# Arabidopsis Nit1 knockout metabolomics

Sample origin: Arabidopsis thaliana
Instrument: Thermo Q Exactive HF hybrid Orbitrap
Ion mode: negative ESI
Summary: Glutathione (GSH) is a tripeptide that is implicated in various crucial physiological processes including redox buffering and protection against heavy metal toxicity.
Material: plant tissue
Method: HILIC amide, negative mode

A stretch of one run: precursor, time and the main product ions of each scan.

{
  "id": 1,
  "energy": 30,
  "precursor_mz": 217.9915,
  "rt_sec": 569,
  "peaks": {"133.0132": 100, "115.0025": 21, "71.0126": 4, "216.0359": 3, "72.9921": 3, "146.0453": 2, "61.9872": 1, "168.0438": 1}
}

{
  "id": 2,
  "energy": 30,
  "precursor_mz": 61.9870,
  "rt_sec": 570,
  "peaks": {"61.9871": 100}
}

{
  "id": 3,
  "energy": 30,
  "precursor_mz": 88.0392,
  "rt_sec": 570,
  "peaks": {"88.0391": 100, "57.9907": 7, "77.7557": 6, "60.0207": 6, "58.1717": 5}
}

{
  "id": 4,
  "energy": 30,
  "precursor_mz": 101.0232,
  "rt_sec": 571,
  "peaks": {"73.0282": 100, "59.0126": 93, "101.0233": 65, "55.9788": 19}
}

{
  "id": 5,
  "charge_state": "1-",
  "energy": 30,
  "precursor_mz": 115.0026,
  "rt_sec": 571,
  "peaks": {"71.0126": 100, "115.0026": 13, "74.0268": 3, "69.0926": 2}
}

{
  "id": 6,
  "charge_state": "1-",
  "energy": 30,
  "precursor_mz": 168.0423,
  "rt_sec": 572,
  "peaks": {"78.9578": 100, "168.0423": 7}
}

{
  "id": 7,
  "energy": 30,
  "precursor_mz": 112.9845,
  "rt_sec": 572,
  "peaks": {"65.4014": 100, "67.4436": 93, "68.9945": 91, "71.8447": 88, "85.8080": 84}
}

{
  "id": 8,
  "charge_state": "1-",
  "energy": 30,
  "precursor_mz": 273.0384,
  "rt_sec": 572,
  "peaks": {"273.0385": 100, "110.9841": 29, "241.0117": 14, "78.9578": 12, "182.9926": 2, "127.0028": 1, "96.9686": 1}
}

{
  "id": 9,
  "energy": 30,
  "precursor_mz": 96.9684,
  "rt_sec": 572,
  "peaks": {"78.9578": 100, "96.9684": 17, "79.9561": 1, "81.9010": 1}
}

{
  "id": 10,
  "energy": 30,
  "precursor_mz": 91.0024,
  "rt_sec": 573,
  "peaks": {"91.0581": 100}
}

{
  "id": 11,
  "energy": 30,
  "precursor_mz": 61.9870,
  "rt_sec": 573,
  "peaks": {"61.9870": 100}
}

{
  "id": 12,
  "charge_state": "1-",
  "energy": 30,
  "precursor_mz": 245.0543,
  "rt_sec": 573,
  "peaks": {"61.9870": 100, "154.9944": 1}
}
